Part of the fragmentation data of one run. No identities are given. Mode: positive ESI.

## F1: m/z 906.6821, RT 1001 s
top | 177.0544
mid | 465.2844, 447.2726, 271.2267
low | 425.3779, 253.2158, 195.0654, 178.0590, 145.0286, 235.2046, 466.2870, 448.2813, 217.1948

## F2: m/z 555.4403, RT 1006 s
top | 527.4454
mid | 528.4465, 431.3881, 555.4387
low | 403.3927, 177.0526, 432.3920, 137.0591, 385.3841, 195.0652, 537.4321, 509.4329

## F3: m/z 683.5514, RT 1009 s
top | 425.3827
high | 337.1002, 223.1693, 191.1752, 239.1642, 121.0979, 666.4432, 191.1428, 147.1185, 607.3885, 137.1371, 151.1134, 273.2274
mid | 83.0860, 217.1886, 209.1612, 187.1530, 313.2677, 118.0889, 178.1804, 441.3588, 123.0852, 177.1623, 409.2500, 119.0813, 163.1336, 423.3529, 133.0639, 109.0979, 205.1915, 133.0976, 493.3873, 407.3661, 249.1771, 337.2249, 647.4040

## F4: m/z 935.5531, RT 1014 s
top | 935.5510
high | 607.2488
mid | 608.2624, 693.2884
low | 177.0545, 917.5272, 607.3083, 425.3642, 295.2320, 171.0992, 311.2475, 638.2691, 233.1483, 401.2604, 191.1793, 245.2397, 172.1267, 459.2689, 159.1127, 117.0836, 181.1270, 549.2563, 187.1503, 150.9724, 148.0483, 449.2995, 293.1655, 638.3489, 283.2120, 847.1881, 95.0515, 173.1349, 249.2121, 395.2441, 175.1319, 675.3175

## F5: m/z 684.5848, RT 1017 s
top | 425.3760
mid | 426.3805, 407.3636
low | 137.1317, 191.1802, 219.1742, 205.1915, 109.0998, 233.1877, 203.1780, 179.1803, 135.1173, 217.1952, 201.1606, 209.1501, 123.1176, 119.0840, 191.1424, 283.2395, 151.1502, 219.2049, 441.3722, 337.1027, 189.1646, 95.0837, 269.2295, 149.1320, 275.2400, 207.1776

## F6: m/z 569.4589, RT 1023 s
top | 541.4587
mid | 295.2227, 542.4621, 445.4035, 177.0535, 137.0603, 569.4529
low | 417.4055, 253.2142, 235.2021, 551.4404, 446.4020, 147.1169, 137.1351, 95.0843, 427.3910, 135.1156, 137.1433, 105.0685, 523.4346, 446.4378, 145.0269, 418.4036

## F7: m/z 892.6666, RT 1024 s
top | 147.0432
high | 419.2759
mid | 457.3632
low | 148.0453, 420.2783, 401.2628, 119.0483

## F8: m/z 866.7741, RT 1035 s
top | 425.3763
high | 407.3649
mid | 426.3786, 442.4016, 177.1629
low | 195.1729, 408.3690, 203.1791, 189.1620, 191.1787, 231.2084, 109.1003, 443.4041

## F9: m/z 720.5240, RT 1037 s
top | 720.5216
mid | 645.4437
low | 646.4571, 105.0243, 313.2865, 646.4086, 83.0116, 163.0430, 299.2567, 440.3640, 382.3354, 560.1593, 111.1149, 479.4607, 230.1226, 203.1758, 625.8430, 447.4043, 199.1104, 247.1259, 317.2812, 381.3205, 327.2516, 118.0749, 177.1569, 629.5483, 651.4929, 276.2097, 360.2998, 717.6428, 438.3390, 149.1287, 221.1530, 652.7925, 153.0823, 132.0549

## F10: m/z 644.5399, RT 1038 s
top | 313.2709, 337.2702
high | 575.4960, 495.3983, 169.1203
mid | 314.2717, 411.3524, 338.2778, 576.5006
low | 95.0885, 245.2218, 109.0973, 325.2083, 509.4116, 263.2327, 203.1801, 97.1011, 239.2372, 496.4015, 523.4355, 467.3764, 111.0761, 341.3027, 608.4922, 371.2731, 409.3877, 137.1338, 123.1151, 83.0842, 331.2833, 127.1089, 337.3150, 279.2251, 85.0682, 353.2688, 183.1346

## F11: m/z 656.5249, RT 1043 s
top | 181.1217
high | 163.1105
mid | 121.0990, 137.0952, 145.0986
low | 327.2878, 441.3705, 221.1524, 521.4172, 105.0681, 123.1149, 335.2560, 481.3860, 182.1218, 452.3571, 135.1160, 222.1561, 177.1642, 109.1011, 161.1308, 187.1443, 95.0833, 147.1162, 203.1743, 123.0806, 442.3745, 165.1253, 119.0854, 467.3741, 149.1310, 425.3736, 133.1049, 107.0867, 219.2079, 313.2755, 175.1470

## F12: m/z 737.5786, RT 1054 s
top | 306.1326, 737.5859
high | 324.1437
mid | 308.1461, 548.3859, 288.1279, 279.2175, 117.0944, 178.0609, 418.2492, 151.0507, 436.2729
low | 279.2046, 95.0864, 313.2638, 219.1707, 290.1313, 337.2386, 281.2181, 110.0740, 118.9493, 423.3835, 279.7335, 255.2101, 548.4413, 267.2190, 441.3582, 123.1132, 148.0434, 175.1363, 719.5552, 99.0760, 365.2680, 81.0716, 111.0795, 147.0799

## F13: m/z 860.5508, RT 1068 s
top | 547.3765
high | 635.4266, 291.1360, 309.1468, 261.1253, 263.1416
mid | 548.3747, 517.3672, 349.1792, 636.4322, 519.3804, 565.3910, 279.1372, 695.4489, 427.3208, 379.1878, 221.1320
low | 249.1269, 247.1470, 281.1508, 273.1244, 723.4779, 233.1302, 607.4116, 239.2363, 310.1485, 245.1285, 147.0427, 219.1160, 292.1432, 535.3773, 264.1530, 397.1989, 605.4144, 351.1588, 107.0492

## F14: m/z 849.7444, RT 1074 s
top | 425.3767
high | 407.3665, 245.2255
mid | 426.3773, 177.1629
low | 408.3681, 121.0997, 231.2112, 299.2680, 163.1471, 203.1801, 205.1960, 95.0859, 189.1610, 195.1735, 217.1890, 219.2076, 191.1795, 175.1409, 246.2305

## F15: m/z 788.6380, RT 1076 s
top | 331.2466, 313.2361
high | 441.3713, 295.2253, 271.2248, 253.2156
mid | 411.3610, 235.2036, 395.3660, 314.2406, 442.3755, 332.2489
low | 137.1323, 296.2289, 393.3497, 217.1939, 109.1006, 95.0839, 771.6131, 317.2835, 135.1160, 423.3598, 412.3608, 81.0698, 788.6391, 121.1002, 161.1327, 149.1329, 243.2103, 97.1021, 187.1443, 191.1801, 179.1791, 205.1929, 151.1483, 254.2200

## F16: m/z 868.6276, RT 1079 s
top | 313.1780
high | 295.1700
mid | 151.1115, 314.1801, 267.1725
low | 253.1226, 277.1582, 631.4651, 296.1746, 249.1682, 285.1852, 225.1263, 173.0955, 211.1108, 197.1360, 572.4742, 237.1261, 463.2841, 255.1316, 251.1442, 121.1023, 209.1331, 157.0994, 95.0503, 193.1587, 571.4741, 203.1388, 105.0691, 613.4603, 173.1311

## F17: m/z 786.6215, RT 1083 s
top | 329.2305
high | 441.3681, 269.2104
mid | 311.2205, 786.6263, 395.3631, 330.2341, 442.3761, 251.1996
low | 163.1447, 331.2483, 425.3806, 313.2357, 95.0839, 411.3589, 137.1296, 191.1754, 407.3689, 123.1172, 203.1755, 189.1615, 211.1329, 161.1319, 149.1379, 217.1931, 173.1413, 135.1161, 312.2178, 243.2075, 155.1096, 81.0738, 313.2739, 423.3512, 147.1133, 245.2278, 167.1064

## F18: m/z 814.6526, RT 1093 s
top | 373.2571, 255.2309, 313.2355
high | 425.3766, 355.2477, 295.2241
mid | 237.2235, 426.3832, 814.6423, 374.2595, 235.2085
low | 441.3687, 407.3615, 219.2073, 355.2903, 253.2141, 314.2376, 109.1026, 256.2343, 135.1176, 217.1974, 245.2221, 117.0889, 149.1357, 169.1179, 95.0889, 121.1007, 253.1857, 238.2234, 175.1464, 203.1752, 163.1474, 191.1778, 219.1753, 137.1321, 247.1976

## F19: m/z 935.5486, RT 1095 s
top | 935.5537
mid | 606.2822
low | 707.3077, 520.2432, 177.0513, 607.2734, 575.2635, 407.3645, 519.2297, 161.1286, 313.1758, 219.1746, 708.2999, 487.2414, 576.2512, 605.2636, 608.2913, 605.2855, 407.3055, 548.3068, 109.0996, 313.2335, 441.3700, 505.2341, 548.2620, 173.1429, 175.1314, 901.5230, 240.1919, 285.2267, 515.2246, 689.2903, 492.2431, 607.1971, 389.3053, 917.5341

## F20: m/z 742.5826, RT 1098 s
top | 301.1771, 725.5468
high | 467.3812, 341.2107, 707.5330
mid | 726.5562, 369.2454, 407.3629, 425.3810, 109.0991, 301.2176, 325.2920, 149.1300, 205.0816
low | 441.3670, 439.3537, 203.1861, 708.5500, 229.1940, 191.1799, 225.1475, 302.1825, 691.5610, 411.3605, 175.1424, 742.5881, 117.1002, 201.1583, 725.6190, 423.3636, 123.1202, 259.1674, 269.2171, 135.1130, 285.2049, 585.4226

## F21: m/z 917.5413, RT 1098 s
top | 917.5352
high | 589.2422
mid | 675.2841, 590.2371
low | 529.2292, 589.2960, 135.1199, 99.0781, 147.0424, 899.5302, 883.5610, 443.2664, 91.0574, 424.3733, 843.3800, 441.2773, 119.0927, 219.0980, 177.0547, 442.3616, 268.2375, 293.1501, 676.2861, 125.0941, 164.1470, 317.0132, 257.1609, 124.0395, 260.2624, 148.0412, 177.1522, 405.3488, 849.7018, 233.1610, 297.2692, 436.8143

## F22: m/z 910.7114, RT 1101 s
top | 151.1106
high | 435.3217, 247.1684, 453.3335, 229.1586, 875.6772
mid | 233.1894, 857.6627, 876.6833, 423.3469, 417.3097, 211.1471, 436.3329, 152.1138
low | 187.1100, 858.6603, 454.3406, 133.1019, 161.0607, 248.1715, 707.5502, 405.3365, 119.0834, 201.1647, 163.1534, 161.0954, 207.1793, 707.6038, 501.3900, 205.1578, 107.0907, 159.1170, 230.1632, 191.1061, 247.2112, 257.1548

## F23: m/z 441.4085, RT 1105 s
top | 441.4035
high | 191.1770, 423.3929, 219.2074
mid | 163.1461, 149.1307, 123.1152, 109.0996, 177.1612, 233.2229, 205.1931, 203.1765, 95.0835, 299.2696, 135.1146, 217.1916
low | 424.3953, 231.2072, 121.0989, 189.1611, 137.1306, 161.1299, 192.1803, 325.2845, 220.2115, 357.3091, 407.3614, 245.2221, 107.0829, 175.1447, 147.1145, 207.1699, 81.0691, 151.1455, 179.1390, 201.1608

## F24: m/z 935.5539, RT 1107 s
top | 147.0436
high | 417.2598, 477.2813
mid | 478.2904, 148.0465, 418.2646
low | 635.2821, 399.2529, 441.3668, 137.1292, 177.0522, 147.0760, 253.2071, 442.3755, 243.2013, 634.2833, 417.3187, 123.1197, 161.1212

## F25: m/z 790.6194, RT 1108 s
top | 411.3611
high | 395.3651
mid | 393.3495, 412.3668, 317.2799, 396.3677
low | 81.0709, 145.1026, 157.1003, 299.2710, 275.2714, 133.1014, 159.1161, 395.4186, 95.0840, 135.1159, 161.1329, 147.1160, 107.0848, 301.2845, 394.3472, 109.1014, 177.1629, 175.1467, 111.1178, 105.0670, 123.1168, 189.1668, 199.1465, 163.1484, 215.1777, 191.1757

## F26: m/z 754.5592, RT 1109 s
top | 295.1673
high | 267.1724, 313.1789
mid | 296.1716, 277.1577, 239.1783, 225.1247
low | 268.1793, 151.1105, 253.1219, 211.1103, 237.1263, 314.1823, 551.4058, 227.1049, 407.3612, 463.2810, 569.4197, 249.1613, 271.1316, 285.1813, 159.0813, 239.1434, 445.2702, 197.1288, 175.0751, 331.1907, 171.1153, 171.0785, 95.0832, 297.1828, 255.1387, 279.1707, 203.1416, 173.0955, 253.1636

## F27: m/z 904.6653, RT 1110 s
top | 177.0534
high | 465.2845
mid | 447.2711, 271.2250, 423.3594
low | 253.2162, 178.0570, 466.2849, 145.0271, 195.0630, 137.1333, 448.2736, 151.1477, 429.2643

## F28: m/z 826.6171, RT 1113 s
top | 439.3542
mid | 205.1937, 421.3426, 255.2316, 440.3629, 219.2083, 371.2407
low | 231.2086, 791.5807, 809.5877, 221.1499, 237.2170, 109.1012, 247.1705, 245.2258, 123.1139, 810.6017, 235.1687, 191.1778, 275.1979, 203.1809, 121.0995, 139.0758, 233.1521, 422.3512, 193.1194, 149.1304, 287.1980, 95.0852, 792.5914, 209.1542, 257.2042, 107.0867, 137.1307, 259.2395, 457.3631

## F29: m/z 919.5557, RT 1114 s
top | 919.5543
mid | 177.0535, 593.2752, 622.2734
low | 594.2756, 635.2692, 636.2892, 175.1298, 591.2635, 592.2660, 147.0433, 652.3200, 219.2065, 519.2305, 97.0640, 441.3204, 576.2841, 591.3073, 117.0942, 235.2164, 901.5612, 102.0461, 355.2168, 99.0799, 144.8128, 205.1473, 202.1770, 291.2189, 83.0504, 146.9207, 201.0847, 213.1709, 902.5564, 445.2923, 536.1599, 322.1155

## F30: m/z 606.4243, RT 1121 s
top | 219.1734
high | 563.2213, 163.1130
mid | 415.1697, 293.1548, 107.0469, 111.0760, 471.2166
low | 164.1334, 201.1608, 205.1975, 369.3727, 438.3707, 259.1678, 581.3639, 71.0912, 253.2822, 159.1157, 123.1153, 435.3563, 589.5254, 105.0683, 267.1928, 203.1335, 187.1398, 219.2152, 151.1212, 273.1888, 333.3068, 529.2502, 163.1371, 205.1159, 99.1175, 153.1145, 133.1057, 127.1400

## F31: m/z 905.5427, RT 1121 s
top | 905.5373
mid | 177.0548
low | 608.2547, 117.0911, 465.2823, 425.3714, 175.1278, 447.2694, 163.0773, 577.2520, 534.2163, 578.2660, 888.5431, 346.3521, 447.3055, 522.2242, 271.2155, 462.2078, 469.3686, 446.2786, 473.3991, 608.2991, 178.0590, 297.2925, 667.5027, 217.1950, 163.1193, 262.1864, 393.3789, 123.1131, 298.2530, 408.2910, 175.1546, 442.4068, 137.1355, 259.2335

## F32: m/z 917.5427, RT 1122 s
top | 917.5381
mid | 620.2617
low | 589.2420, 534.2225, 621.2595, 590.2448, 900.5244, 535.2311, 533.2125, 147.0446, 899.5223, 562.2573, 649.2570, 619.2650, 530.2293, 529.2245, 474.2026, 607.2527, 561.2318, 506.2241, 175.1289, 589.3202, 606.2709, 621.3638, 651.2725, 559.2377, 648.2551

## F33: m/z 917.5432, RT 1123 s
top | 917.5429
mid | 620.2588
low | 534.2207, 589.2427, 621.2670, 533.2165, 900.5306, 529.2206, 607.2544, 474.2023, 590.2455, 506.2284, 899.5337, 535.2281, 562.2563, 619.2504, 561.2437, 650.2578, 649.2695, 519.1959, 901.5493, 534.2855

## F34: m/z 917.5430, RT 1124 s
top | 917.5400
mid | 620.2580
low | 534.2247, 589.2400, 621.2650, 533.2130, 900.5306, 506.2253, 474.2028, 529.2225, 535.2289, 562.2510, 607.2523, 899.5244, 649.2612, 561.2466, 619.2477, 620.3453, 501.1910, 530.2261, 475.2108, 901.5449, 473.1884, 590.2368, 519.2031

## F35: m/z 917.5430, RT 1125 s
top | 917.5402
mid | 620.2600, 534.2202
low | 589.2404, 621.2632, 535.2230, 533.2188, 899.5243, 474.2053, 619.2446, 562.2593, 607.2524, 649.2570, 590.2438, 900.5528, 529.2253, 506.2332, 519.1945, 561.2438, 588.2328, 547.2399, 717.3309, 530.2352, 147.0432, 531.2484

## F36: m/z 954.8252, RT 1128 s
top | 409.3806
mid | 469.4008, 410.3834, 219.2088, 191.1780, 486.4292
low | 470.4019, 137.1308, 205.1951, 259.2416, 109.1007, 149.1320, 95.0838, 203.1777, 123.1160, 217.1938, 179.1780, 151.1460, 163.1478, 257.2248, 189.1608, 487.4329, 231.2088

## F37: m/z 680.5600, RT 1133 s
top | 223.1672, 241.1783
mid | 423.3605, 177.1637, 127.0731
low | 205.1565, 137.1336, 195.1754, 224.1688, 135.1149, 123.1162, 663.4456, 242.1783, 151.1454, 196.1789, 405.3574, 97.0657, 424.3483, 83.0873, 271.1999, 161.1290, 81.0719, 424.3763, 607.3933, 181.1611, 425.3726, 203.1744, 157.1216, 113.0575

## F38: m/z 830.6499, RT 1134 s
top | 313.2359
high | 373.2558, 295.2255, 441.3691
mid | 830.6481, 253.2170, 235.2035
low | 314.2391, 374.2599, 95.0844, 442.3720, 137.1339, 296.2291, 441.4212, 135.1153, 355.2426, 151.1524, 109.1029, 179.1841, 83.0863, 217.1901, 257.2273

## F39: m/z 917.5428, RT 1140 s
top | 917.5395, 589.2404
mid | 590.2469, 620.2554
low | 675.2842, 529.2217, 676.2821, 561.2533, 590.3115, 589.3223, 534.2133, 884.5347, 533.2226, 883.5261, 147.0444, 621.2683, 562.2494, 607.2521, 529.2661, 674.2599

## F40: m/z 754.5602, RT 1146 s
top | 313.1782
mid | 295.1671, 314.1810
low | 267.1725, 151.1110, 277.1564, 225.1268, 737.5300, 285.1837

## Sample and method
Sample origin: Euphorbia myrsinites
MS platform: Maxis II q-TOF
Preparation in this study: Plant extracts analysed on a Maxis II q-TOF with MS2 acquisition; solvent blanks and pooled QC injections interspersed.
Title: Various plant parts
Tags: Euphorbia, LC-MS
Accession: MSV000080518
